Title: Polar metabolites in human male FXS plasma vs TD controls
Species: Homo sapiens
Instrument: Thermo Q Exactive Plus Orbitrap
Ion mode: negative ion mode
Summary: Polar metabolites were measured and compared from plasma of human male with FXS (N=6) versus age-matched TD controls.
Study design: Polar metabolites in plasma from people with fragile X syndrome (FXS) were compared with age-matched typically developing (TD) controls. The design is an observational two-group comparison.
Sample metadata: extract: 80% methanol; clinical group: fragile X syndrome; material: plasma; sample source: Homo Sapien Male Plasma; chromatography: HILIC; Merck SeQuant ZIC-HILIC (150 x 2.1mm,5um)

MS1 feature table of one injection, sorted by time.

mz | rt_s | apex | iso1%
88.996 | 315 | 2.7e5 | -
144.045 | 315 | 1.4e5 | -
144.066 | 315 | 9.3e4 | -
258.921 | 315 | 7.3e4 | -
190.050 | 316 | 1.4e5 | -
103.014 | 316 | 9.2e4 | -
99.044 | 316 | 7.6e4 | -
215.064 | 318 | 9.1e4 | -
235.953 | 319 | 7.5e5 | -
142.086 | 319 | 2.9e5 | -
100.003 | 319 | 1.2e5 | -
236.953 | 319 | 8.2e4 | -
92.032 | 319 | 7.7e4 | -
219.077 | 319 | 7.2e4 | -
209.948 | 321 | 2.7e5 | -
193.071 | 321 | 2.4e5 | -
267.110 | 321 | 2.0e5 | -
104.024 | 321 | 1.2e5 | -
267.100 | 321 | 1.1e5 | -
160.070 | 321 | 8.1e4 | -
218.104 | 321 | 7.9e4 | -
240.100 | 321 | 7.9e4 | -
281.116 | 321 | 7.3e4 | -
174.041 | 321 | 7.1e4 | -
208.062 | 321 | 6.7e4 | -
76.003 | 322 | 2.4e5 | -
115.014 | 322 | 1.7e5 | -
132.090 | 322 | 1.3e5 | -
155.045 | 322 | 1.0e5 | -
79.029 | 322 | 9.1e4 | -
149.071 | 322 | 7.6e4 | -
315.928 | 322 | 6.9e4 | -
139.039 | 322 | 6.8e4 | -
314.931 | 322 | 8.1e4 | 11
313.931 | 323 | 5.5e5 | -
181.036 | 323 | 2.9e5 | -
89.027 | 323 | 2.3e5 | -
131.083 | 323 | 9.6e4 | -
115.029 | 325 | 7.8e4 | -
187.081 | 325 | 7.7e4 | -
217.083 | 325 | 7.5e4 | -
122.071 | 326 | 2.2e5 | -
116.034 | 328 | 4.2e5 | -
123.901 | 329 | 1.0e5 | -
164.034 | 329 | 7.2e4 | -
151.017 | 331 | 2.4e5 | -
187.006 | 331 | 6.8e4 | -
93.033 | 332 | 6.1e5 | -
184.097 | 332 | 5.2e5 | 10
151.018 | 332 | 4.7e5 | -
143.070 | 332 | 1.0e5 | -
84.942 | 332 | 8.1e4 | -
156.943 | 332 | 7.9e4 | -
215.025 | 332 | 7.5e4 | -
126.027 | 332 | 7.3e4 | -
155.009 | 333 | 3.9e5 | -
150.965 | 333 | 1.5e5 | -
279.060 | 334 | 9.3e4 | -
237.091 | 335 | 5.1e5 | -
151.084 | 335 | 1.9e5 | -
303.041 | 335 | 1.5e5 | -
477.218 | 335 | 1.2e5 | -
389.125 | 335 | 1.0e5 | -
196.072 | 335 | 8.7e4 | -
281.072 | 335 | 8.5e4 | -
173.007 | 336 | 1.9e5 | -
151.015 | 336 | 1.3e5 | -
477.104 | 336 | 8.8e4 | 24
201.113 | 336 | 8.3e4 | -
96.044 | 336 | 6.7e4 | -
250.952 | 336 | 6.6e4 | -
302.051 | 338 | 1.0e5 | -
130.091 | 338 | 9.5e4 | -
137.986 | 338 | 7.5e4 | -
280.069 | 339 | 6.5e5 | -
137.103 | 339 | 4.4e5 | -
212.074 | 339 | 1.7e5 | -
150.016 | 339 | 1.1e5 | -
104.024 | 339 | 1.1e5 | -
130.081 | 339 | 1.1e5 | -
93.044 | 339 | 9.2e4 | -
341.109 | 341 | 2.9e5 | -
463.203 | 341 | 9.9e4 | -
94.003 | 342 | 2.3e5 | -
135.066 | 342 | 2.1e5 | -
118.003 | 342 | 1.3e5 | -
94.976 | 342 | 1.2e5 | -
117.045 | 342 | 1.2e5 | -
178.072 | 342 | 1.0e5 | -
119.043 | 342 | 8.6e4 | -
95.060 | 342 | 8.3e4 | -
84.019 | 342 | 8.3e4 | -
218.068 | 342 | 7.8e4 | -
126.027 | 342 | 7.3e4 | -
181.051 | 342 | 7.2e4 | -
121.059 | 342 | 6.9e4 | -
302.001 | 343 | 4.6e5 | -
151.085 | 343 | 1.7e5 | -
389.158 | 343 | 1.5e5 | -
94.991 | 343 | 8.7e4 | -
112.003 | 343 | 7.9e4 | -
193.017 | 345 | 1.2e5 | -
137.023 | 345 | 9.0e4 | -
379.978 | 345 | 1.0e5 | -
125.023 | 346 | 7.9e5 | -
225.064 | 346 | 3.5e5 | -
154.056 | 346 | 3.1e5 | -
147.029 | 346 | 2.3e5 | -
296.064 | 346 | 1.9e5 | -
151.045 | 346 | 1.2e5 | -
344.121 | 346 | 1.1e5 | -
354.107 | 346 | 1.1e5 | 14
136.990 | 346 | 8.5e4 | -
156.066 | 346 | 6.8e4 | -
151.032 | 348 | 2.8e5 | -
150.039 | 348 | 1.0e5 | -
217.061 | 348 | 7.1e4 | -
377.048 | 349 | 7.3e5 | 17
322.009 | 349 | 5.1e5 | 10
429.155 | 349 | 3.3e5 | 27
116.049 | 349 | 2.5e5 | -
414.171 | 349 | 1.7e5 | -
185.056 | 349 | 1.3e5 | -
455.026 | 349 | 8.8e4 | -
147.067 | 350 | 8.2e5 | -
162.066 | 350 | 7.5e5 | -
126.018 | 350 | 7.1e5 | -
146.071 | 350 | 5.4e5 | -
187.062 | 350 | 5.3e5 | -
173.046 | 350 | 5.2e5 | -
173.082 | 350 | 5.2e5 | -
213.089 | 350 | 5.2e5 | -
146.035 | 350 | 5.0e5 | -
177.077 | 350 | 5.0e5 | -
202.073 | 350 | 4.9e5 | -
210.078 | 350 | 4.5e5 | -
158.046 | 350 | 3.4e5 | -
108.055 | 350 | 3.2e5 | -
152.045 | 350 | 3.1e5 | -
146.054 | 350 | 3.0e5 | -
161.082 | 350 | 2.9e5 | -
196.062 | 350 | 2.8e5 | -
191.057 | 350 | 2.8e5 | -
89.013 | 350 | 2.7e5 | -
164.082 | 350 | 2.6e5 | -
119.060 | 350 | 2.5e5 | -
138.030 | 350 | 2.5e5 | -
158.071 | 350 | 2.5e5 | -
120.019 | 350 | 2.3e5 | -
243.100 | 350 | 2.0e5 | -
191.093 | 350 | 2.0e5 | -
176.046 | 350 | 2.0e5 | -
230.104 | 350 | 1.9e5 | -
185.046 | 350 | 1.8e5 | -
199.062 | 350 | 1.8e5 | -
115.014 | 350 | 1.7e5 | -
226.073 | 350 | 1.7e5 | -
205.072 | 350 | 1.6e5 | -
162.030 | 350 | 1.6e5 | -
188.093 | 350 | 1.6e5 | -
108.032 | 350 | 1.5e5 | -
176.082 | 350 | 1.5e5 | -
170.046 | 350 | 1.5e5 | -
251.105 | 350 | 1.4e5 | -
212.057 | 350 | 1.4e5 | -
115.029 | 350 | 1.3e5 | -
213.077 | 350 | 1.3e5 | -
197.082 | 350 | 1.2e5 | -
218.068 | 350 | 1.2e5 | -
147.055 | 350 | 1.1e5 | -
190.061 | 350 | 1.1e5 | -
246.099 | 350 | 1.1e5 | -
106.036 | 350 | 1.1e5 | -
123.030 | 350 | 1.1e5 | -
192.077 | 350 | 9.6e4 | -
160.070 | 350 | 9.5e4 | -
95.060 | 350 | 9.2e4 | -
157.076 | 350 | 8.8e4 | -
100.003 | 350 | 8.7e4 | -
235.073 | 350 | 8.5e4 | -
220.084 | 350 | 8.2e4 | -
182.056 | 350 | 8.2e4 | -
285.111 | 350 | 8.1e4 | -
84.027 | 350 | 7.7e4 | -
298.079 | 350 | 7.7e4 | -
99.044 | 350 | 7.1e4 | -
270.111 | 350 | 6.7e4 | -
437.015 | 351 | 7.2e4 | 22
158.060 | 352 | 3.4e5 | -
249.007 | 352 | 2.3e5 | -
187.072 | 352 | 1.6e5 | -
158.054 | 352 | 1.2e5 | -
215.056 | 352 | 9.7e4 | -
217.073 | 352 | 9.5e4 | -
74.992 | 352 | 8.7e4 | -
80.964 | 353 | 6.9e5 | -
76.003 | 353 | 3.1e5 | -
203.093 | 353 | 2.3e5 | -
140.045 | 353 | 1.8e5 | -
182.046 | 353 | 1.4e5 | -
243.992 | 353 | 1.3e5 | -
79.029 | 353 | 1.2e5 | -
94.040 | 353 | 1.1e5 | -
136.014 | 353 | 1.1e5 | -
266.089 | 353 | 9.0e4 | -
164.034 | 353 | 7.9e4 | -
144.045 | 355 | 1.1e5 | -
126.055 | 355 | 9.0e4 | -
193.090 | 355 | 8.5e4 | -
265.057 | 355 | 7.4e4 | -
79.956 | 356 | 2.5e5 | -
109.028 | 356 | 9.7e4 | -
78.973 | 356 | 7.2e4 | -
170.081 | 356 | 7.1e4 | -
173.056 | 358 | 3.7e5 | -
195.905 | 358 | 7.7e4 | -
105.018 | 358 | 7.4e4 | -
215.023 | 358 | 7.3e4 | -
84.044 | 358 | 7.2e4 | -
130.050 | 359 | 6.9e5 | -
93.044 | 359 | 2.1e5 | -
94.982 | 359 | 1.5e5 | -
174.016 | 359 | 1.2e5 | -
376.934 | 359 | 9.8e4 | -
134.972 | 359 | 7.6e4 | -
397.988 | 359 | 6.8e4 | -
507.030 | 359 | 1.3e5 | 27
255.101 | 359 | 7.3e4 | -
112.039 | 360 | 2.0e5 | -
102.018 | 360 | 1.2e5 | -
187.006 | 360 | 1.2e5 | -
429.053 | 360 | 1.0e5 | -
156.951 | 360 | 8.1e4 | -
278.125 | 361 | 1.2e5 | -
98.035 | 362 | 1.7e5 | -
167.034 | 362 | 1.6e5 | -
237.077 | 362 | 4.7e5 | -
253.072 | 362 | 7.3e4 | -
96.008 | 363 | 1.7e5 | -
169.051 | 363 | 1.6e5 | -
257.092 | 363 | 1.6e5 | -
148.062 | 363 | 1.5e5 | -
143.070 | 363 | 1.2e5 | -
94.040 | 363 | 1.1e5 | -
94.991 | 363 | 1.1e5 | -
104.024 | 363 | 1.1e5 | -
140.045 | 363 | 1.1e5 | -
115.029 | 363 | 1.1e5 | -
147.055 | 363 | 1.1e5 | -
205.072 | 363 | 1.0e5 | -
176.082 | 363 | 9.8e4 | -
174.041 | 363 | 8.9e4 | -
117.054 | 363 | 8.3e4 | -
100.003 | 363 | 7.9e4 | -
84.019 | 363 | 7.8e4 | -
137.071 | 363 | 7.4e4 | -
95.060 | 363 | 7.3e4 | -
97.003 | 363 | 7.0e4 | -
121.003 | 363 | 6.6e4 | -
99.007 | 365 | 2.8e5 | -
199.073 | 365 | 2.0e5 | -
215.093 | 365 | 1.3e5 | -
217.073 | 365 | 1.0e5 | -
158.081 | 365 | 9.7e4 | -
117.045 | 365 | 9.6e4 | -
215.067 | 365 | 9.6e4 | -
137.986 | 365 | 9.3e4 | -
153.055 | 365 | 8.4e4 | -
168.049 | 365 | 8.4e4 | -
178.072 | 365 | 8.4e4 | -
277.069 | 365 | 7.6e4 | -
185.154 | 365 | 7.0e4 | -
165.040 | 365 | 7.0e4 | -
181.050 | 365 | 6.7e4 | -
212.100 | 366 | 1.3e5 | -
193.086 | 366 | 1.1e5 | -
163.050 | 366 | 8.8e4 | -
255.073 | 366 | 8.2e4 | -
172.949 | 366 | 8.0e4 | -
259.028 | 366 | 6.9e4 | -
201.034 | 368 | 2.2e5 | -
163.052 | 368 | 1.7e5 | -
163.067 | 368 | 1.5e5 | -
144.995 | 368 | 1.1e5 | -
127.039 | 368 | 1.0e5 | -
243.051 | 368 | 7.6e4 | -
78.973 | 368 | 7.4e4 | -
225.036 | 368 | 9.8e4 | -
297.153 | 369 | 3.8e5 | -
265.148 | 369 | 3.2e5 | -
110.974 | 369 | 2.8e5 | -
185.042 | 369 | 2.7e5 | -
83.012 | 369 | 2.4e5 | -
140.071 | 369 | 2.3e5 | -
157.061 | 369 | 1.5e5 | -
197.082 | 369 | 1.4e5 | -
161.008 | 369 | 9.7e4 | -
209.066 | 369 | 9.3e4 | -
118.050 | 369 | 8.0e4 | -
238.080 | 369 | 7.1e4 | -
339.200 | 369 | 3.8e5 | 23
224.027 | 369 | 8.8e4 | -
301.005 | 371 | 7.6e5 | 9
146.081 | 371 | 7.1e5 | -
199.037 | 371 | 6.7e5 | -
194.905 | 371 | 4.8e5 | -
222.098 | 371 | 2.1e5 | -
241.038 | 371 | 1.6e5 | -
283.068 | 371 | 1.2e5 | -
243.051 | 371 | 1.1e5 | -
193.090 | 371 | 1.0e5 | -
136.998 | 371 | 9.3e4 | -
140.985 | 371 | 7.1e4 | -
217.108 | 371 | 6.8e4 | -
153.030 | 372 | 6.9e5 | 9
116.927 | 372 | 4.0e5 | -
135.011 | 372 | 1.7e5 | -
259.130 | 372 | 1.2e5 | -
95.013 | 372 | 9.6e4 | -
89.036 | 372 | 8.4e4 | -
94.991 | 372 | 7.6e4 | -
180.033 | 373 | 5.8e5 | -
157.024 | 373 | 2.6e5 | -
113.034 | 373 | 2.4e5 | -
166.050 | 373 | 1.0e5 | -
74.992 | 373 | 8.5e4 | -
353.999 | 373 | 7.9e4 | -
298.156 | 373 | 7.5e4 | -
135.944 | 375 | 2.9e5 | -
171.040 | 375 | 2.0e5 | -
94.976 | 375 | 1.4e5 | -
98.035 | 375 | 1.1e5 | -
215.093 | 375 | 8.6e4 | -
185.046 | 375 | 8.4e4 | -
94.040 | 375 | 7.5e4 | -
100.003 | 375 | 7.4e4 | -
183.040 | 375 | 7.3e4 | -
164.034 | 375 | 7.1e4 | -
127.075 | 376 | 1.1e5 | -
126.055 | 376 | 8.9e4 | -
315.072 | 376 | 6.9e4 | -
320.048 | 378 | 1.5e5 | -
191.019 | 379 | 8.1e5 | 8
197.031 | 379 | 1.3e5 | -
272.883 | 379 | 1.0e5 | -
195.905 | 379 | 7.1e4 | -
167.020 | 381 | 3.9e5 | -
137.046 | 381 | 1.1e5 | -
121.003 | 381 | 7.5e4 | -
94.976 | 382 | 1.7e5 | -
217.072 | 382 | 8.6e4 | -
143.045 | 383 | 1.2e5 | -
233.078 | 383 | 7.8e4 | -
290.037 | 386 | 7.7e5 | -
243.087 | 386 | 6.7e4 | -
319.067 | 387 | 8.9e4 | 13
99.019 | 388 | 4.9e5 | -
138.066 | 388 | 3.9e5 | -
173.082 | 388 | 3.4e5 | -
225.089 | 388 | 3.2e5 | -
152.995 | 388 | 2.9e5 | -
162.078 | 388 | 2.9e5 | -
201.077 | 388 | 2.7e5 | -
134.071 | 388 | 2.6e5 | -
214.073 | 388 | 2.5e5 | -
191.057 | 388 | 2.5e5 | -
135.066 | 388 | 2.4e5 | -
150.030 | 388 | 2.4e5 | -
160.062 | 388 | 2.3e5 | -
140.045 | 388 | 2.2e5 | -
147.029 | 388 | 2.0e5 | -
311.902 | 388 | 2.0e5 | -
191.093 | 388 | 1.9e5 | -
158.071 | 388 | 1.8e5 | -
158.035 | 388 | 1.7e5 | -
188.093 | 388 | 1.5e5 | -
142.040 | 388 | 1.5e5 | -
203.057 | 388 | 1.5e5 | -
169.051 | 388 | 1.4e5 | -
151.061 | 388 | 1.4e5 | -
162.030 | 388 | 1.3e5 | -
117.068 | 388 | 1.3e5 | -
172.051 | 388 | 1.2e5 | -
205.072 | 388 | 1.1e5 | -
176.082 | 388 | 1.1e5 | -
100.003 | 388 | 1.0e5 | -
312.019 | 388 | 9.6e4 | -
190.061 | 388 | 9.6e4 | -
178.072 | 388 | 9.5e4 | -
94.040 | 388 | 8.7e4 | -
278.529 | 388 | 8.4e4 | -
139.014 | 388 | 7.7e4 | -
214.109 | 388 | 7.6e4 | -
231.100 | 388 | 7.2e4 | -
249.089 | 388 | 7.1e4 | -
220.101 | 388 | 7.0e4 | -
253.121 | 388 | 6.8e4 | -
121.087 | 389 | 3.9e5 | -
286.912 | 389 | 2.8e5 | -
187.097 | 389 | 1.7e5 | -
